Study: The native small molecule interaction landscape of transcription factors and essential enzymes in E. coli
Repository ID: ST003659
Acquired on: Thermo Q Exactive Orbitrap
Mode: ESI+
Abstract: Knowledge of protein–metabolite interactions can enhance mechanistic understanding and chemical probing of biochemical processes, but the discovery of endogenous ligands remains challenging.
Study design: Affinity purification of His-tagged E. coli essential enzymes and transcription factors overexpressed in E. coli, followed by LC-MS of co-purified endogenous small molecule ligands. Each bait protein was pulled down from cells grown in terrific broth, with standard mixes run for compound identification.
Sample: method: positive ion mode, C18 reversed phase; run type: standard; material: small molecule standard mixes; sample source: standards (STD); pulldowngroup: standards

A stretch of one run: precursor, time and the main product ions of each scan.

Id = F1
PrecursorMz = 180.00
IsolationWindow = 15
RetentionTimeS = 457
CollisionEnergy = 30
Product m/z & rel_int \\
51.9407 & 196 \\
58.0659 & 117 \\
67.0549 & 125 \\
67.9355 & 132 \\
69.0706 & 125 \\
73.0290 & 172 \\
81.0704 & 209 \\
83.0859 & 134 \\
88.0220 & 148 \\
93.0703 & 139 \\
95.0859 & 205 \\
102.9484 & 143 \\
105.0338 & 215 \\
107.0857 & 141 \\
109.0650 & 123 \\
109.1015 & 122 \\
114.9483 & 119 \\
116.9663 & 376 \\
119.0856 & 145 \\
119.9510 & 230 \\
121.1010 & 156 \\
123.0805 & 283 \\
130.9817 & 292 \\
132.1018 & 159 \\
132.9588 & 345 \\
137.0960 & 146 \\
144.9973 & 198 \\
149.0232 & 272 \\
159.0130 & 1000 \\
160.0133 & 129 \\
163.9768 & 263 \\
173.0787 & 199 \\
177.9564 & 209 \\
178.1074 & 194 \\
179.1062 & 171 \\
180.1012 & 156 \\
END

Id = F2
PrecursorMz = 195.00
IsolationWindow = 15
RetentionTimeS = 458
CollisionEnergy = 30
Product m/z & rel_int \\
55.0550 & 385 \\
57.0707 & 679 \\
67.0549 & 301 \\
69.0706 & 806 \\
71.0498 & 204 \\
74.0970 & 1000 \\
81.0704 & 600 \\
83.0860 & 428 \\
89.0601 & 500 \\
91.0543 & 205 \\
93.0371 & 278 \\
93.0702 & 318 \\
95.0494 & 283 \\
95.0858 & 589 \\
100.0759 & 397 \\
105.0701 & 216 \\
107.0858 & 463 \\
109.1013 & 363 \\
111.0804 & 220 \\
111.1170 & 404 \\
119.0855 & 245 \\
121.1012 & 378 \\
123.0804 & 315 \\
133.1011 & 216 \\
135.0433 & 207 \\
135.1170 & 296 \\
137.0960 & 258 \\
139.1115 & 680 \\
156.9985 & 446 \\
167.0700 & 401 \\
187.0086 & 782 \\
191.1421 & 305 \\
193.1211 & 251 \\
194.1174 & 423 \\
195.1010 & 234 \\
195.1740 & 345 \\
END

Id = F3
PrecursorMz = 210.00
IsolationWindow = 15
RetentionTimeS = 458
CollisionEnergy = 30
Product m/z & rel_int \\
55.0550 & 191 \\
57.0706 & 376 \\
67.0548 & 163 \\
69.0706 & 257 \\
80.9485 & 497 \\
81.0704 & 335 \\
83.0862 & 152 \\
88.0761 & 155 \\
90.9770 & 190 \\
93.0372 & 148 \\
93.0703 & 183 \\
95.0495 & 323 \\
95.0859 & 352 \\
97.0650 & 172 \\
105.0700 & 142 \\
107.0857 & 201 \\
109.0649 & 149 \\
109.1015 & 266 \\
121.1012 & 199 \\
123.0805 & 154 \\
141.0004 & 557 \\
149.0232 & 598 \\
158.0268 & 328 \\
160.9166 & 221 \\
163.9771 & 181 \\
171.0137 & 494 \\
177.9564 & 232 \\
186.9688 & 379 \\
187.0088 & 167 \\
191.1426 & 174 \\
192.9610 & 144 \\
201.0243 & 708 \\
202.9636 & 1000 \\
207.1378 & 145 \\
209.1165 & 340 \\
209.1534 & 313 \\
END

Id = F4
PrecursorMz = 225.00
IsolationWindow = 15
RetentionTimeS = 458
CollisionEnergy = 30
Product m/z & rel_int \\
53.0394 & 72 \\
55.0550 & 53 \\
57.0707 & 103 \\
67.0549 & 58 \\
69.0705 & 103 \\
71.0498 & 40 \\
71.0862 & 46 \\
79.0548 & 58 \\
81.0703 & 128 \\
82.9454 & 42 \\
83.0860 & 79 \\
85.0653 & 42 \\
90.9771 & 1000 \\
93.0370 & 56 \\
93.0704 & 121 \\
95.0496 & 156 \\
95.0858 & 130 \\
97.0653 & 51 \\
105.0703 & 40 \\
107.0856 & 57 \\
109.1012 & 100 \\
119.0856 & 41 \\
121.0654 & 48 \\
121.1011 & 62 \\
123.0806 & 71 \\
141.0001 & 134 \\
158.9636 & 99 \\
165.0545 & 67 \\
185.0294 & 133 \\
201.0246 & 73 \\
215.0399 & 176 \\
219.0463 & 98 \\
219.1744 & 58 \\
223.1317 & 50 \\
224.1278 & 184 \\
225.0430 & 130 \\
END

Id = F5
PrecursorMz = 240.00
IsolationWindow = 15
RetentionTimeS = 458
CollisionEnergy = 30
Product m/z & rel_int \\
55.0551 & 86 \\
57.0707 & 369 \\
58.0659 & 358 \\
67.0549 & 100 \\
69.0706 & 146 \\
71.0862 & 127 \\
73.0475 & 65 \\
81.0704 & 231 \\
83.0861 & 119 \\
85.1017 & 75 \\
89.0602 & 105 \\
91.0582 & 182 \\
93.0368 & 98 \\
95.0859 & 198 \\
97.1016 & 70 \\
107.0530 & 68 \\
107.0859 & 109 \\
109.1014 & 116 \\
121.1013 & 81 \\
123.1169 & 144 \\
135.1170 & 63 \\
179.1063 & 72 \\
185.0961 & 74 \\
201.0242 & 76 \\
208.8827 & 68 \\
209.1171 & 74 \\
218.8685 & 63 \\
223.0636 & 249 \\
224.0645 & 67 \\
226.8935 & 175 \\
231.0343 & 76 \\
235.1687 & 197 \\
237.0790 & 1000 \\
237.1463 & 142 \\
238.0801 & 231 \\
239.0711 & 118 \\
END

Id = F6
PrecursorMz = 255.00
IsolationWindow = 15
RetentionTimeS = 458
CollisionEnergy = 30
Product m/z & rel_int \\
51.9407 & 237 \\
55.0550 & 261 \\
57.0707 & 843 \\
67.0549 & 294 \\
69.0705 & 471 \\
71.0862 & 420 \\
79.0547 & 156 \\
80.9485 & 277 \\
81.0705 & 475 \\
83.0860 & 337 \\
85.0653 & 158 \\
85.1016 & 166 \\
90.9770 & 158 \\
93.0371 & 224 \\
93.0703 & 195 \\
95.0859 & 522 \\
97.0651 & 182 \\
97.1014 & 282 \\
98.9844 & 401 \\
107.0856 & 198 \\
109.1013 & 397 \\
111.0806 & 171 \\
119.0856 & 161 \\
121.1012 & 260 \\
123.0805 & 177 \\
123.1167 & 203 \\
149.0233 & 375 \\
209.1173 & 327 \\
215.0398 & 176 \\
218.8678 & 297 \\
233.1532 & 153 \\
245.0507 & 189 \\
249.1844 & 1000 \\
250.1878 & 154 \\
251.1262 & 284 \\
253.1418 & 184 \\
END

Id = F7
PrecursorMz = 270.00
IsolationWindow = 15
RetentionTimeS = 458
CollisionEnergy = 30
Product m/z & rel_int \\
51.9407 & 284 \\
55.0550 & 268 \\
57.0707 & 1000 \\
67.0548 & 286 \\
67.9355 & 135 \\
69.0705 & 373 \\
70.0658 & 285 \\
71.0497 & 117 \\
71.0862 & 590 \\
81.0705 & 511 \\
83.0861 & 421 \\
85.1018 & 277 \\
88.0763 & 415 \\
90.9773 & 141 \\
93.0369 & 120 \\
93.0704 & 180 \\
95.0860 & 528 \\
97.1017 & 237 \\
106.0866 & 278 \\
107.0857 & 127 \\
109.0648 & 106 \\
109.1014 & 362 \\
111.1169 & 108 \\
121.1015 & 172 \\
123.0803 & 116 \\
123.1170 & 202 \\
135.1169 & 146 \\
163.1478 & 120 \\
218.8685 & 744 \\
219.8722 & 169 \\
220.8845 & 302 \\
236.8783 & 193 \\
256.2643 & 153 \\
265.1790 & 128 \\
270.2808 & 108 \\
270.3152 & 114 \\
END

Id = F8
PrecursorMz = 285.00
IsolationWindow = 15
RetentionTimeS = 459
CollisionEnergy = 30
Product m/z & rel_int \\
51.9408 & 195 \\
55.0550 & 277 \\
57.0706 & 606 \\
67.0548 & 232 \\
69.0706 & 523 \\
71.0862 & 375 \\
72.9378 & 166 \\
81.0705 & 537 \\
83.0860 & 423 \\
85.1017 & 170 \\
88.0761 & 255 \\
89.0603 & 174 \\
93.0372 & 234 \\
93.0703 & 214 \\
95.0860 & 535 \\
97.0651 & 147 \\
97.1017 & 270 \\
102.9483 & 286 \\
107.0857 & 203 \\
109.1015 & 332 \\
121.1015 & 190 \\
135.1168 & 174 \\
149.0233 & 705 \\
208.8833 & 217 \\
218.8683 & 659 \\
219.8723 & 151 \\
220.8840 & 547 \\
236.8788 & 209 \\
242.2477 & 209 \\
281.2937 & 193 \\
282.2235 & 225 \\
282.2784 & 750 \\
283.2593 & 398 \\
284.2947 & 1000 \\
284.3304 & 216 \\
285.2996 & 165 \\
END

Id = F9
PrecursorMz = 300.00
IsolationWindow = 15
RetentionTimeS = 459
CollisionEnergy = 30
Product m/z & rel_int \\
51.9407 & 218 \\
55.0550 & 287 \\
57.0706 & 1000 \\
67.0549 & 291 \\
69.0705 & 562 \\
71.0862 & 434 \\
80.0501 & 243 \\
80.9484 & 261 \\
81.0704 & 526 \\
83.0862 & 408 \\
85.0652 & 185 \\
85.1017 & 237 \\
88.0761 & 221 \\
90.9770 & 451 \\
93.0371 & 214 \\
93.0704 & 211 \\
95.0859 & 512 \\
97.0652 & 216 \\
97.1015 & 250 \\
107.0855 & 193 \\
109.1014 & 374 \\
119.0858 & 208 \\
121.1012 & 232 \\
123.0805 & 258 \\
123.1169 & 261 \\
149.0234 & 266 \\
208.8841 & 197 \\
218.8684 & 779 \\
219.8725 & 266 \\
220.8850 & 298 \\
236.8779 & 341 \\
282.2798 & 305 \\
293.1738 & 254 \\
293.2088 & 171 \\
299.0608 & 324 \\
299.2942 & 477 \\
END

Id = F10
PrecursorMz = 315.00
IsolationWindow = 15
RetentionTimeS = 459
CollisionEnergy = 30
Product m/z & rel_int \\
55.0550 & 51 \\
57.0706 & 189 \\
59.0319 & 149 \\
61.0111 & 163 \\
62.9903 & 40 \\
67.0549 & 57 \\
69.0705 & 94 \\
71.0862 & 118 \\
73.0474 & 146 \\
75.0266 & 246 \\
77.0423 & 737 \\
79.0215 & 256 \\
81.0704 & 62 \\
83.0860 & 120 \\
85.1017 & 67 \\
91.0578 & 799 \\
93.0370 & 1000 \\
94.0358 & 42 \\
95.0163 & 84 \\
95.0338 & 39 \\
95.0859 & 65 \\
97.1016 & 130 \\
105.0733 & 270 \\
109.1014 & 49 \\
111.1170 & 66 \\
119.0889 & 102 \\
133.1042 & 75 \\
147.1198 & 53 \\
161.1354 & 38 \\
209.1171 & 77 \\
237.1114 & 57 \\
301.2921 & 57 \\
309.2035 & 51 \\
310.3085 & 58 \\
313.2733 & 191 \\
314.2778 & 37 \\
END

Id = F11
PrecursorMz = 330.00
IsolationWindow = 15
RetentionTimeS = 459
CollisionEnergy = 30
Product m/z & rel_int \\
57.0707 & 182 \\
59.0320 & 56 \\
61.0112 & 59 \\
64.9782 & 50 \\
67.0548 & 66 \\
69.0707 & 98 \\
71.0861 & 121 \\
71.7933 & 42 \\
75.0266 & 379 \\
77.0423 & 153 \\
80.9483 & 47 \\
81.0706 & 81 \\
83.0861 & 83 \\
85.1018 & 84 \\
91.0577 & 163 \\
91.7607 & 75 \\
93.0371 & 1000 \\
95.0161 & 55 \\
95.0336 & 57 \\
95.0862 & 117 \\
97.0653 & 43 \\
97.1019 & 87 \\
98.9844 & 127 \\
109.1014 & 61 \\
129.0181 & 63 \\
209.1160 & 54 \\
218.8681 & 79 \\
237.1125 & 49 \\
308.8997 & 63 \\
310.3120 & 53 \\
313.2741 & 81 \\
325.2919 & 453 \\
326.2945 & 107 \\
327.0791 & 71 \\
328.3391 & 115 \\
330.3362 & 117 \\
END

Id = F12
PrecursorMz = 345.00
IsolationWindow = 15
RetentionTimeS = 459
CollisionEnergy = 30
Product m/z & rel_int \\
55.0550 & 59 \\
57.0707 & 136 \\
59.0319 & 500 \\
61.0112 & 405 \\
62.9904 & 39 \\
67.0549 & 46 \\
69.0706 & 114 \\
71.0863 & 99 \\
73.0475 & 381 \\
75.0267 & 681 \\
77.0060 & 39 \\
77.0423 & 906 \\
78.0418 & 49 \\
79.0216 & 190 \\
81.0703 & 60 \\
83.0860 & 127 \\
85.1017 & 64 \\
91.0579 & 830 \\
93.0371 & 878 \\
94.0363 & 40 \\
95.0162 & 37 \\
97.1015 & 115 \\
105.0732 & 302 \\
111.1170 & 59 \\
119.0888 & 106 \\
125.1329 & 38 \\
133.1043 & 67 \\
145.1041 & 85 \\
147.1201 & 55 \\
161.1362 & 47 \\
329.3230 & 1000 \\
330.3259 & 299 \\
331.3253 & 54 \\
341.3055 & 69 \\
343.3387 & 168 \\
344.3429 & 42 \\
END

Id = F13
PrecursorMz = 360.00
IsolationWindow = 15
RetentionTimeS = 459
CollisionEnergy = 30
Product m/z & rel_int \\
55.0549 & 99 \\
57.0706 & 382 \\
64.9781 & 62 \\
67.0549 & 129 \\
69.0706 & 144 \\
71.0862 & 238 \\
75.0266 & 67 \\
80.9484 & 120 \\
81.0704 & 165 \\
83.0862 & 118 \\
85.1018 & 138 \\
90.9771 & 217 \\
91.0576 & 72 \\
93.0371 & 584 \\
95.0163 & 50 \\
95.0859 & 311 \\
97.1015 & 109 \\
107.0523 & 82 \\
109.1012 & 187 \\
111.1170 & 73 \\
117.0731 & 42 \\
121.1015 & 48 \\
123.0803 & 50 \\
123.1169 & 85 \\
158.9640 & 46 \\
266.9819 & 92 \\
267.2678 & 87 \\
323.2763 & 42 \\
341.3045 & 310 \\
342.3077 & 69 \\
345.3177 & 133 \\
353.2658 & 1000 \\
354.2688 & 258 \\
355.2786 & 89 \\
358.3676 & 145 \\
360.3228 & 50 \\
END

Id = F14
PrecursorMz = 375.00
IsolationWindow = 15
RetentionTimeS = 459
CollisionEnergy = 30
Product m/z & rel_int \\
55.0549 & 84 \\
57.0706 & 269 \\
59.0319 & 149 \\
61.0112 & 182 \\
64.9779 & 79 \\
67.0547 & 92 \\
69.0706 & 189 \\
71.0862 & 179 \\
73.0475 & 212 \\
75.0267 & 358 \\
77.0423 & 681 \\
79.0216 & 194 \\
80.9485 & 155 \\
81.0702 & 92 \\
83.0862 & 166 \\
85.1015 & 95 \\
89.0601 & 130 \\
90.9770 & 76 \\
91.0578 & 867 \\
93.0370 & 1000 \\
95.0160 & 109 \\
95.0860 & 124 \\
97.1016 & 151 \\
105.0733 & 229 \\
109.1015 & 125 \\
111.1168 & 103 \\
119.0882 & 95 \\
167.0550 & 88 \\
195.1225 & 78 \\
329.3229 & 568 \\
330.3278 & 165 \\
343.3390 & 508 \\
344.3415 & 161 \\
355.0677 & 81 \\
357.3544 & 382 \\
358.3573 & 96 \\
END

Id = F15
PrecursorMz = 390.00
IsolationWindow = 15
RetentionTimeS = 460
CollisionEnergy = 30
Product m/z & rel_int \\
55.0550 & 33 \\
57.0706 & 165 \\
64.9781 & 37 \\
67.0549 & 55 \\
69.0705 & 97 \\
71.0862 & 202 \\
75.0267 & 34 \\
77.0423 & 35 \\
80.9484 & 60 \\
81.0704 & 85 \\
83.0859 & 69 \\
89.0602 & 60 \\
93.0370 & 134 \\
95.0860 & 83 \\
97.1013 & 34 \\
107.0525 & 177 \\
109.1015 & 68 \\
113.1325 & 31 \\
121.1011 & 31 \\
123.1168 & 34 \\
149.0232 & 1000 \\
150.0268 & 94 \\
167.0339 & 143 \\
167.0552 & 135 \\
169.0347 & 61 \\
195.1228 & 51 \\
197.2011 & 112 \\
279.1586 & 33 \\
377.3524 & 70 \\
383.3356 & 61 \\
385.3322 & 67 \\
389.3257 & 35 \\
END

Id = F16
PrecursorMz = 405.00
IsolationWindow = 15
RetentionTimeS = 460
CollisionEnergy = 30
Product m/z & rel_int \\
55.0550 & 121 \\
57.0707 & 203 \\
64.9781 & 100 \\
67.0549 & 104 \\
69.0706 & 206 \\
71.0860 & 177 \\
75.0267 & 145 \\
77.0424 & 220 \\
79.0215 & 76 \\
80.9483 & 344 \\
81.0703 & 193 \\
82.9455 & 69 \\
83.0860 & 155 \\
89.0601 & 128 \\
90.9770 & 102 \\
91.0582 & 194 \\
93.0371 & 447 \\
95.0857 & 239 \\
97.1015 & 111 \\
101.0598 & 82 \\
107.0526 & 1000 \\
109.1013 & 152 \\
117.0731 & 133 \\
123.0808 & 72 \\
123.1167 & 71 \\
129.0543 & 78 \\
131.0883 & 87 \\
133.0862 & 71 \\
147.0654 & 146 \\
167.0553 & 145 \\
169.0343 & 117 \\
195.1227 & 92 \\
399.3067 & 103 \\
399.3491 & 836 \\
400.3518 & 394 \\
401.3474 & 135 \\
END

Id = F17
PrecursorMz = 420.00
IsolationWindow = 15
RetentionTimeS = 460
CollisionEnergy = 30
Product m/z & rel_int \\
55.0550 & 85 \\
57.0706 & 630 \\
64.9780 & 132 \\
67.0549 & 129 \\
69.0705 & 226 \\
71.0862 & 1000 \\
80.9485 & 287 \\
81.0704 & 162 \\
82.9456 & 91 \\
83.0861 & 160 \\
85.1017 & 570 \\
89.0601 & 191 \\
90.9771 & 166 \\
93.0369 & 247 \\
95.0860 & 159 \\
97.1014 & 172 \\
107.0524 & 282 \\
109.1016 & 169 \\
119.0856 & 908 \\
120.0893 & 104 \\
123.1167 & 86 \\
127.1483 & 130 \\
133.0855 & 107 \\
149.0233 & 881 \\
167.0554 & 178 \\
171.1382 & 83 \\
237.0790 & 231 \\
239.1473 & 191 \\
253.0426 & 143 \\
365.1661 & 102 \\
413.2673 & 528 \\
413.3194 & 90 \\
414.2705 & 200 \\
415.2103 & 82 \\
417.3428 & 96 \\
419.3142 & 84 \\
END

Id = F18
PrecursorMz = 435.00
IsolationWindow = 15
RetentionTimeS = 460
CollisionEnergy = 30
Product m/z & rel_int \\
55.0549 & 205 \\
57.0706 & 571 \\
64.9780 & 349 \\
67.0548 & 217 \\
69.0705 & 416 \\
71.0862 & 318 \\
74.0970 & 159 \\
80.9484 & 1000 \\
81.0704 & 374 \\
82.9454 & 286 \\
83.0861 & 350 \\
85.1018 & 172 \\
89.0602 & 820 \\
90.9771 & 696 \\
91.0576 & 190 \\
93.0368 & 260 \\
95.0858 & 539 \\
97.1013 & 260 \\
98.9842 & 206 \\
107.0526 & 377 \\
109.1015 & 451 \\
111.1171 & 173 \\
119.0861 & 172 \\
123.1166 & 286 \\
133.0860 & 365 \\
158.9643 & 179 \\
167.0554 & 247 \\
226.9514 & 306 \\
237.0796 & 388 \\
239.1490 & 839 \\
313.2741 & 209 \\
399.3442 & 191 \\
421.3516 & 178 \\
429.2644 & 170 \\
429.3192 & 465 \\
435.3422 & 171 \\
END

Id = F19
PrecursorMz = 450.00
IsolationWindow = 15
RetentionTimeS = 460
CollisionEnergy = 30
Product m/z & rel_int \\
55.0549 & 220 \\
57.0706 & 831 \\
59.0611 & 370 \\
64.9781 & 505 \\
67.0548 & 224 \\
69.0705 & 455 \\
71.0861 & 517 \\
74.0972 & 165 \\
80.9485 & 666 \\
81.0703 & 298 \\
83.0860 & 348 \\
85.1016 & 345 \\
89.0601 & 554 \\
90.9770 & 286 \\
91.0579 & 360 \\
93.0368 & 203 \\
93.0704 & 177 \\
95.0861 & 502 \\
97.0650 & 178 \\
97.1016 & 353 \\
109.1014 & 361 \\
121.1014 & 208 \\
123.0806 & 190 \\
123.1170 & 227 \\
133.0860 & 321 \\
149.0233 & 1000 \\
167.0336 & 222 \\
182.9503 & 187 \\
185.0290 & 165 \\
198.1856 & 206 \\
239.1476 & 541 \\
428.1316 & 609 \\
429.1383 & 183 \\
443.3360 & 601 \\
444.3361 & 310 \\
445.1587 & 247 \\
END

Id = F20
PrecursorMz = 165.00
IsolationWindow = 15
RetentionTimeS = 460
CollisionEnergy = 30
Product m/z & rel_int \\
51.9407 & 255 \\
67.9356 & 146 \\
72.0451 & 251 \\
72.9378 & 185 \\
81.0704 & 265 \\
83.0860 & 182 \\
89.0714 & 371 \\
90.9481 & 301 \\
90.9771 & 130 \\
93.0372 & 140 \\
93.0703 & 180 \\
95.0495 & 166 \\
95.0859 & 166 \\
96.9380 & 149 \\
102.0917 & 140 \\
104.9636 & 356 \\
107.0858 & 244 \\
109.0650 & 394 \\
109.1013 & 142 \\
114.9484 & 174 \\
119.9511 & 235 \\
122.9739 & 326 \\
123.0805 & 354 \\
132.9586 & 570 \\
134.0725 & 177 \\
137.0596 & 169 \\
149.0231 & 206 \\
150.9688 & 146 \\
153.0909 & 182 \\
157.0177 & 235 \\
158.0169 & 231 \\
158.1537 & 299 \\
159.0130 & 142 \\
163.0387 & 418 \\
163.1116 & 1000 \\
163.9769 & 139 \\
END

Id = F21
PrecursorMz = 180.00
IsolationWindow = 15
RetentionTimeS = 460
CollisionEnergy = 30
Product m/z & rel_int \\
51.9407 & 238 \\
67.0549 & 112 \\
67.9356 & 138 \\
69.0705 & 123 \\
73.0291 & 159 \\
81.0704 & 193 \\
83.9303 & 114 \\
88.0220 & 151 \\
93.0702 & 162 \\
95.0859 & 252 \\
102.9484 & 186 \\
105.0339 & 207 \\
107.0858 & 160 \\
109.0651 & 144 \\
109.1014 & 139 \\
114.9483 & 118 \\
116.9663 & 351 \\
119.0858 & 124 \\
119.9509 & 241 \\
121.1013 & 184 \\
123.0805 & 307 \\
130.9819 & 328 \\
132.1020 & 207 \\
132.9588 & 355 \\
137.0960 & 140 \\
144.9974 & 179 \\
149.0232 & 288 \\
159.0130 & 1000 \\
161.0096 & 125 \\
163.9770 & 265 \\
173.0785 & 153 \\
177.9561 & 196 \\
178.1073 & 165 \\
179.0634 & 143 \\
179.1059 & 158 \\
180.1010 & 156 \\
END

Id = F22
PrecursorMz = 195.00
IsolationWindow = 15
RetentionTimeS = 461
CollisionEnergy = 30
Product m/z & rel_int \\
55.0550 & 292 \\
57.0706 & 448 \\
67.0548 & 254 \\
69.0705 & 782 \\
74.0970 & 1000 \\
80.9481 & 199 \\
81.0703 & 358 \\
83.0861 & 290 \\
85.0652 & 210 \\
89.0601 & 509 \\
93.0371 & 212 \\
93.0703 & 219 \\
95.0496 & 315 \\
95.0859 & 433 \\
97.0653 & 213 \\
100.0760 & 294 \\
107.0855 & 360 \\
109.0650 & 211 \\
109.1013 & 384 \\
111.1170 & 457 \\
119.0856 & 255 \\
121.1013 & 335 \\
123.0804 & 255 \\
135.0442 & 227 \\
135.0802 & 198 \\
135.1163 & 230 \\
137.0961 & 318 \\
139.1117 & 534 \\
156.9982 & 260 \\
167.0699 & 314 \\
187.0086 & 735 \\
191.1422 & 218 \\
193.1208 & 264 \\
194.1165 & 367 \\
195.1005 & 201 \\
195.1737 & 478 \\
END

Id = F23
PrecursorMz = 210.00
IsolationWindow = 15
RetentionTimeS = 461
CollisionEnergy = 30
Product m/z & rel_int \\
53.0387 & 122 \\
55.0543 & 119 \\
57.0700 & 298 \\
69.0698 & 204 \\
80.9483 & 610 \\
81.0704 & 262 \\
83.0861 & 141 \\
90.9771 & 154 \\
93.0362 & 123 \\
93.0702 & 144 \\
95.0495 & 250 \\
95.0858 & 260 \\
107.0857 & 180 \\
109.0650 & 143 \\
109.1013 & 194 \\
116.0530 & 133 \\
121.1015 & 129 \\
123.0803 & 130 \\
141.0003 & 554 \\
149.0232 & 542 \\
158.0267 & 235 \\
160.9167 & 247 \\
163.9769 & 163 \\
171.0136 & 422 \\
177.9561 & 201 \\
186.9688 & 358 \\
187.0084 & 207 \\
188.9481 & 133 \\
191.1429 & 156 \\
191.9717 & 154 \\
192.9613 & 133 \\
201.0242 & 630 \\
202.9635 & 1000 \\
207.1373 & 150 \\
209.1165 & 254 \\
209.1533 & 281 \\
END

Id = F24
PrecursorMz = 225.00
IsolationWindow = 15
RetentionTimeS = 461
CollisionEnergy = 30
Product m/z & rel_int \\
53.0393 & 120 \\
55.0549 & 89 \\
57.0706 & 154 \\
67.0548 & 95 \\
69.0706 & 147 \\
71.0497 & 74 \\
71.0862 & 71 \\
79.0547 & 79 \\
81.0704 & 172 \\
83.0860 & 121 \\
90.9771 & 1000 \\
93.0369 & 94 \\
93.0703 & 201 \\
95.0495 & 215 \\
95.0858 & 198 \\
97.0651 & 79 \\
105.0452 & 70 \\
105.0703 & 71 \\
107.0858 & 99 \\
109.0647 & 78 \\
109.1017 & 105 \\
119.0853 & 78 \\
121.1012 & 128 \\
123.0804 & 101 \\
141.0003 & 223 \\
158.9638 & 98 \\
165.0543 & 93 \\
185.0292 & 205 \\
187.0089 & 80 \\
201.0239 & 99 \\
215.0398 & 256 \\
219.0456 & 121 \\
219.1745 & 68 \\
223.1330 & 74 \\
224.1278 & 257 \\
225.0423 & 183 \\
END

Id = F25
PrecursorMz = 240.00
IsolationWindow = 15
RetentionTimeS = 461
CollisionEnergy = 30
Product m/z & rel_int \\
55.0550 & 76 \\
57.0706 & 355 \\
58.0659 & 350 \\
67.0549 & 98 \\
69.0705 & 144 \\
71.0862 & 125 \\
73.0473 & 70 \\
81.0704 & 200 \\
83.0860 & 122 \\
85.0652 & 69 \\
89.0601 & 100 \\
91.0582 & 165 \\
93.0370 & 107 \\
95.0858 & 217 \\
97.0653 & 58 \\
97.1013 & 61 \\
107.0531 & 96 \\
107.0858 & 97 \\
109.1013 & 119 \\
121.1013 & 85 \\
123.0807 & 61 \\
123.1168 & 148 \\
135.0804 & 59 \\
135.1164 & 57 \\
201.0239 & 89 \\
208.8829 & 61 \\
209.1171 & 73 \\
218.8679 & 57 \\
223.0634 & 249 \\
226.8931 & 154 \\
231.0344 & 61 \\
235.1689 & 165 \\
237.0789 & 1000 \\
237.1469 & 151 \\
238.0796 & 256 \\
239.0713 & 130 \\
END

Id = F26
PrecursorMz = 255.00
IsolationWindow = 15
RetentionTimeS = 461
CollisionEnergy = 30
Product m/z & rel_int \\
51.9408 & 245 \\
55.0549 & 314 \\
57.0706 & 882 \\
67.0548 & 282 \\
69.0705 & 452 \\
71.0497 & 165 \\
71.0862 & 417 \\
80.9483 & 294 \\
81.0704 & 530 \\
83.0862 & 396 \\
88.0760 & 144 \\
90.9772 & 239 \\
93.0369 & 194 \\
93.0701 & 178 \\
95.0859 & 540 \\
97.0652 & 228 \\
97.1014 & 214 \\
98.9843 & 356 \\
107.0858 & 259 \\
109.1014 & 416 \\
121.1014 & 224 \\
123.0804 & 202 \\
123.1167 & 186 \\
135.1166 & 149 \\
149.0235 & 318 \\
209.1166 & 334 \\
215.0397 & 156 \\
218.8677 & 314 \\
220.8839 & 150 \\
245.0510 & 215 \\
249.1846 & 1000 \\
250.1894 & 212 \\
251.0473 & 146 \\
251.1256 & 268 \\
251.1633 & 150 \\
253.1410 & 167 \\
END

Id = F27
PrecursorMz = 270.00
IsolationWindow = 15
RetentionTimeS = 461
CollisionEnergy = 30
Product m/z & rel_int \\
51.9407 & 385 \\
55.0550 & 317 \\
57.0707 & 1000 \\
67.0549 & 263 \\
67.9355 & 151 \\
69.0705 & 502 \\
70.0659 & 215 \\
71.0497 & 125 \\
71.0862 & 631 \\
72.9378 & 141 \\
81.0704 & 471 \\
83.0861 & 365 \\
85.1017 & 356 \\
88.0762 & 459 \\
90.9769 & 126 \\
93.0701 & 136 \\
95.0859 & 562 \\
97.1016 & 285 \\
106.0865 & 320 \\
107.0857 & 122 \\
109.1014 & 414 \\
121.1012 & 219 \\
123.0806 & 141 \\
123.1168 & 184 \\
133.1009 & 125 \\
135.1165 & 136 \\
208.8834 & 179 \\
209.1163 & 121 \\
218.8678 & 709 \\
219.8747 & 198 \\
220.8844 & 335 \\
236.8789 & 237 \\
256.2640 & 203 \\
265.1772 & 150 \\
269.2472 & 137 \\
270.3149 & 157 \\
END

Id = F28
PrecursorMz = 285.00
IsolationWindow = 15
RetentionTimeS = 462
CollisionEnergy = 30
Product m/z & rel_int \\
51.9408 & 259 \\
55.0550 & 323 \\
57.0706 & 727 \\
67.0549 & 288 \\
69.0705 & 490 \\
71.0862 & 381 \\
80.9484 & 178 \\
81.0704 & 529 \\
83.0860 & 410 \\
85.1016 & 179 \\
88.0761 & 293 \\
93.0372 & 177 \\
93.0701 & 217 \\
95.0859 & 532 \\
97.0649 & 146 \\
97.1017 & 332 \\
102.9485 & 316 \\
107.0856 & 164 \\
109.1015 & 324 \\
111.1172 & 172 \\
121.1014 & 173 \\
135.1169 & 157 \\
149.0233 & 794 \\
208.8832 & 198 \\
218.8681 & 665 \\
219.8736 & 158 \\
220.8848 & 478 \\
226.8940 & 186 \\
236.8784 & 226 \\
242.2467 & 231 \\
281.2943 & 193 \\
282.2232 & 234 \\
282.2778 & 744 \\
283.2601 & 477 \\
284.2946 & 1000 \\
285.2975 & 150 \\
END

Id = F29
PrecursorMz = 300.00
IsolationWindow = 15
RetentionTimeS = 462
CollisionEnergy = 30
Product m/z & rel_int \\
51.9407 & 221 \\
55.0550 & 311 \\
57.0706 & 1000 \\
67.0548 & 319 \\
69.0706 & 419 \\
71.0862 & 447 \\
80.0501 & 173 \\
80.9483 & 236 \\
81.0704 & 511 \\
83.0861 & 317 \\
85.1017 & 207 \\
90.9770 & 396 \\
93.0370 & 216 \\
93.0702 & 197 \\
95.0858 & 454 \\
97.0650 & 186 \\
97.1015 & 266 \\
107.0855 & 276 \\
109.1014 & 422 \\
121.1012 & 264 \\
123.0803 & 174 \\
123.1170 & 246 \\
149.0237 & 229 \\
218.8684 & 660 \\
219.8702 & 194 \\
226.8942 & 182 \\
236.8787 & 313 \\
237.1115 & 173 \\
279.2329 & 173 \\
282.2792 & 188 \\
293.1737 & 237 \\
295.1158 & 188 \\
295.1889 & 198 \\
298.3484 & 167 \\
299.0617 & 494 \\
299.2938 & 738 \\
END

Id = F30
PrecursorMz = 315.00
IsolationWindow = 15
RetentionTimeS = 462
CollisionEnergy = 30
Product m/z & rel_int \\
55.0550 & 55 \\
57.0342 & 41 \\
57.0706 & 231 \\
59.0319 & 129 \\
61.0112 & 166 \\
67.0548 & 71 \\
69.0705 & 136 \\
71.0862 & 154 \\
73.0474 & 138 \\
75.0267 & 251 \\
77.0423 & 768 \\
79.0215 & 244 \\
81.0704 & 67 \\
83.0860 & 113 \\
85.1017 & 84 \\
91.0578 & 795 \\
93.0370 & 1000 \\
94.0359 & 47 \\
95.0163 & 93 \\
95.0858 & 81 \\
97.1015 & 135 \\
105.0733 & 257 \\
109.1014 & 68 \\
111.1169 & 78 \\
119.0889 & 99 \\
133.1041 & 68 \\
147.1199 & 49 \\
161.1351 & 54 \\
209.1170 & 100 \\
218.8686 & 43 \\
237.1119 & 91 \\
301.2910 & 49 \\
309.2032 & 73 \\
310.3096 & 78 \\
313.2734 & 257 \\
314.2767 & 54 \\
END

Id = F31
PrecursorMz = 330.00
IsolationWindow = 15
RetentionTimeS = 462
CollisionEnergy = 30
Product m/z & rel_int \\
55.0549 & 63 \\
57.0707 & 166 \\
59.0318 & 71 \\
61.0111 & 47 \\
67.0549 & 71 \\
69.0706 & 93 \\
71.0862 & 85 \\
75.0266 & 381 \\
77.0422 & 157 \\
79.0214 & 44 \\
80.9484 & 72 \\
81.0704 & 82 \\
83.0861 & 61 \\
85.1017 & 48 \\
89.0598 & 63 \\
91.0580 & 140 \\
91.7555 & 57 \\
93.0371 & 1000 \\
94.0364 & 47 \\
95.0858 & 125 \\
97.0654 & 51 \\
97.1015 & 77 \\
98.9845 & 112 \\
109.1014 & 102 \\
218.8694 & 87 \\
233.0389 & 44 \\
237.1117 & 51 \\
239.2370 & 71 \\
310.3128 & 44 \\
313.2732 & 57 \\
325.2911 & 337 \\
326.2938 & 83 \\
327.0775 & 88 \\
328.3400 & 189 \\
329.3209 & 59 \\
330.3357 & 96 \\
END

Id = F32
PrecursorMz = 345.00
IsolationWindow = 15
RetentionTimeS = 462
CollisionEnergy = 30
Product m/z & rel_int \\
55.0551 & 47 \\
57.0706 & 134 \\
59.0319 & 479 \\
61.0111 & 397 \\
62.9905 & 67 \\
67.0549 & 70 \\
69.0705 & 113 \\
71.0862 & 99 \\
73.0474 & 405 \\
75.0267 & 663 \\
76.0263 & 38 \\
77.0059 & 65 \\
77.0423 & 1000 \\
78.0417 & 49 \\
79.0215 & 234 \\
79.0391 & 40 \\
83.0860 & 124 \\
85.1017 & 67 \\
91.0578 & 926 \\
92.0572 & 35 \\
93.0370 & 951 \\
94.0361 & 56 \\
95.0163 & 65 \\
95.0340 & 35 \\
97.1015 & 141 \\
105.0733 & 323 \\
111.1170 & 71 \\
119.0888 & 112 \\
125.1325 & 34 \\
133.1044 & 57 \\
145.1044 & 63 \\
147.1202 & 45 \\
329.3231 & 685 \\
330.3261 & 172 \\
341.3058 & 50 \\
343.3389 & 110 \\
END

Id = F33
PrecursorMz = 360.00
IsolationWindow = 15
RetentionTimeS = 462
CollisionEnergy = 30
Product m/z & rel_int \\
55.0550 & 98 \\
57.0707 & 345 \\
67.0548 & 117 \\
69.0705 & 142 \\
71.0862 & 291 \\
75.0266 & 71 \\
80.9483 & 146 \\
81.0705 & 191 \\
83.0861 & 159 \\
85.1016 & 148 \\
89.0600 & 53 \\
90.9770 & 260 \\
91.0576 & 65 \\
93.0370 & 676 \\
95.0858 & 261 \\
97.1017 & 135 \\
107.0523 & 71 \\
107.0855 & 52 \\
109.0315 & 57 \\
109.1013 & 182 \\
111.1170 & 82 \\
121.1013 & 57 \\
123.1170 & 111 \\
137.1320 & 56 \\
158.9639 & 93 \\
226.9518 & 179 \\
266.9812 & 75 \\
267.2699 & 102 \\
341.3046 & 268 \\
342.3082 & 65 \\
345.3177 & 233 \\
346.3190 & 106 \\
353.2656 & 1000 \\
354.2700 & 267 \\
355.2772 & 135 \\
358.3674 & 157 \\
END

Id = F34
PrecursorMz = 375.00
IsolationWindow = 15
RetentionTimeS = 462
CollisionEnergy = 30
Product m/z & rel_int \\
55.0549 & 80 \\
57.0707 & 209 \\
59.0320 & 82 \\
61.0110 & 101 \\
64.9780 & 77 \\
67.0548 & 85 \\
69.0705 & 230 \\
71.0862 & 204 \\
73.0475 & 203 \\
75.0267 & 295 \\
77.0423 & 520 \\
79.0216 & 174 \\
80.9483 & 149 \\
81.0702 & 105 \\
83.0860 & 131 \\
85.1015 & 99 \\
89.0600 & 129 \\
90.9770 & 85 \\
91.0579 & 878 \\
93.0370 & 1000 \\
95.0860 & 141 \\
97.1016 & 136 \\
105.0734 & 240 \\
109.1015 & 131 \\
111.1170 & 85 \\
119.0881 & 94 \\
147.0646 & 87 \\
167.0554 & 101 \\
195.1222 & 82 \\
329.3229 & 530 \\
330.3258 & 137 \\
343.3387 & 430 \\
344.3405 & 161 \\
355.0715 & 71 \\
357.3538 & 311 \\
358.3586 & 123 \\
END

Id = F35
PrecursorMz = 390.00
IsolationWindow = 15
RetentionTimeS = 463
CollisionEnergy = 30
Product m/z & rel_int \\
55.0550 & 49 \\
57.0706 & 208 \\
64.9780 & 47 \\
67.0548 & 62 \\
69.0705 & 111 \\
71.0862 & 242 \\
75.0266 & 45 \\
77.0421 & 35 \\
80.9483 & 72 \\
81.0703 & 69 \\
83.0860 & 71 \\
89.0600 & 44 \\
90.9771 & 39 \\
93.0371 & 136 \\
95.0859 & 101 \\
107.0525 & 173 \\
109.1016 & 70 \\
111.1169 & 31 \\
123.1169 & 39 \\
149.0232 & 1000 \\
149.0440 & 34 \\
150.0270 & 82 \\
167.0338 & 169 \\
167.0554 & 133 \\
169.0347 & 47 \\
181.0706 & 33 \\
195.1226 & 75 \\
197.2010 & 121 \\
198.1852 & 35 \\
377.3520 & 77 \\
383.3347 & 70 \\
385.3329 & 62 \\
389.3271 & 55 \\
END

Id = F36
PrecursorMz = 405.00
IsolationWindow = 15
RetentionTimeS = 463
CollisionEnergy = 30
Product m/z & rel_int \\
55.0551 & 83 \\
57.0705 & 202 \\
64.9781 & 140 \\
67.0548 & 111 \\
69.0706 & 166 \\
71.0861 & 143 \\
75.0266 & 161 \\
77.0421 & 133 \\
80.9483 & 241 \\
81.0704 & 138 \\
82.9453 & 92 \\
83.0860 & 108 \\
89.0601 & 118 \\
91.0576 & 137 \\
93.0371 & 438 \\
95.0858 & 177 \\
97.1016 & 92 \\
101.0599 & 106 \\
107.0525 & 1000 \\
109.1015 & 177 \\
117.0729 & 141 \\
121.1009 & 71 \\
123.0803 & 83 \\
123.1171 & 84 \\
129.0550 & 84 \\
131.0885 & 85 \\
147.0654 & 136 \\
149.0237 & 76 \\
167.0554 & 153 \\
169.0350 & 93 \\
183.0497 & 101 \\
195.1222 & 99 \\
399.3063 & 94 \\
399.3488 & 939 \\
400.3524 & 361 \\
401.3468 & 124 \\
END

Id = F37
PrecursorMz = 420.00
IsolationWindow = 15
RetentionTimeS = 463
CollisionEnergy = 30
Product m/z & rel_int \\
55.0549 & 94 \\
57.0706 & 604 \\
64.9781 & 120 \\
69.0706 & 207 \\
71.0862 & 952 \\
80.9484 & 369 \\
81.0704 & 115 \\
82.9454 & 95 \\
83.0861 & 149 \\
85.1017 & 554 \\
89.0601 & 262 \\
90.9770 & 393 \\
91.0581 & 90 \\
93.0370 & 319 \\
93.0703 & 112 \\
95.0859 & 162 \\
97.1013 & 129 \\
107.0526 & 282 \\
109.1012 & 144 \\
119.0856 & 1000 \\
120.0891 & 117 \\
127.1484 & 159 \\
133.0855 & 88 \\
149.0233 & 863 \\
158.9641 & 97 \\
167.0553 & 149 \\
216.9229 & 97 \\
226.9516 & 149 \\
237.0799 & 210 \\
239.1478 & 192 \\
253.0419 & 113 \\
365.1668 & 130 \\
413.2657 & 536 \\
413.3245 & 124 \\
414.2715 & 252 \\
417.3465 & 132 \\
END

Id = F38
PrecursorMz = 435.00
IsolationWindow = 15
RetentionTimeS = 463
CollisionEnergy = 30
Product m/z & rel_int \\
55.0551 & 298 \\
57.0706 & 635 \\
64.9781 & 330 \\
67.0549 & 273 \\
69.0705 & 595 \\
71.0862 & 524 \\
74.0970 & 183 \\
80.9485 & 908 \\
81.0704 & 501 \\
82.9454 & 460 \\
83.0860 & 371 \\
85.1017 & 337 \\
89.0602 & 1000 \\
90.9774 & 532 \\
91.0578 & 244 \\
93.0371 & 481 \\
93.0702 & 173 \\
95.0857 & 537 \\
97.1013 & 305 \\
98.9846 & 207 \\
107.0527 & 391 \\
109.1013 & 540 \\
119.0856 & 208 \\
121.1012 & 168 \\
123.1169 & 335 \\
133.0856 & 662 \\
167.0554 & 217 \\
226.9513 & 630 \\
237.0788 & 386 \\
239.1488 & 836 \\
313.2735 & 171 \\
399.3459 & 212 \\
421.3543 & 176 \\
428.3827 & 171 \\
429.2599 & 305 \\
429.3197 & 360 \\
END

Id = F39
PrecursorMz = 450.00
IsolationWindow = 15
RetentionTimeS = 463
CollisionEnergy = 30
Product m/z & rel_int \\
55.0550 & 350 \\
57.0707 & 785 \\
59.0611 & 405 \\
64.9781 & 591 \\
67.0550 & 165 \\
69.0705 & 601 \\
71.0861 & 469 \\
80.9482 & 698 \\
81.0703 & 358 \\
83.0861 & 401 \\
85.1015 & 324 \\
89.0601 & 824 \\
90.9772 & 420 \\
91.0578 & 768 \\
93.0368 & 440 \\
93.0704 & 203 \\
95.0859 & 559 \\
97.0656 & 213 \\
97.1019 & 191 \\
109.1015 & 502 \\
119.0854 & 244 \\
121.1011 & 247 \\
123.1172 & 313 \\
133.0860 & 465 \\
149.0231 & 1000 \\
167.0340 & 192 \\
167.0563 & 299 \\
239.0947 & 440 \\
239.1488 & 715 \\
271.0601 & 368 \\
359.0277 & 240 \\
428.1343 & 407 \\
443.3323 & 815 \\
444.3358 & 324 \\
445.1606 & 411 \\
449.3642 & 249 \\
END

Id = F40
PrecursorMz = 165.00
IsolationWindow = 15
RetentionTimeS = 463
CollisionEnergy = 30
Product m/z & rel_int \\
51.9402 & 232 \\
55.0545 & 138 \\
67.9355 & 183 \\
69.0705 & 150 \\
72.0450 & 262 \\
72.9377 & 173 \\
81.0704 & 276 \\
83.0860 & 165 \\
89.0714 & 381 \\
90.9481 & 321 \\
93.0371 & 143 \\
93.0703 & 191 \\
95.0496 & 169 \\
95.0859 & 171 \\
96.9379 & 177 \\
104.9636 & 360 \\
107.0858 & 278 \\
109.0650 & 384 \\
109.1013 & 138 \\
114.9484 & 189 \\
116.9662 & 137 \\
119.9511 & 223 \\
122.9740 & 348 \\
123.0805 & 316 \\
132.9586 & 648 \\
134.0724 & 177 \\
137.0596 & 184 \\
149.0231 & 266 \\
150.9688 & 162 \\
153.0909 & 171 \\
157.0176 & 270 \\
158.0169 & 201 \\
158.1539 & 306 \\
163.0388 & 442 \\
163.1116 & 1000 \\
163.9768 & 140 \\
END
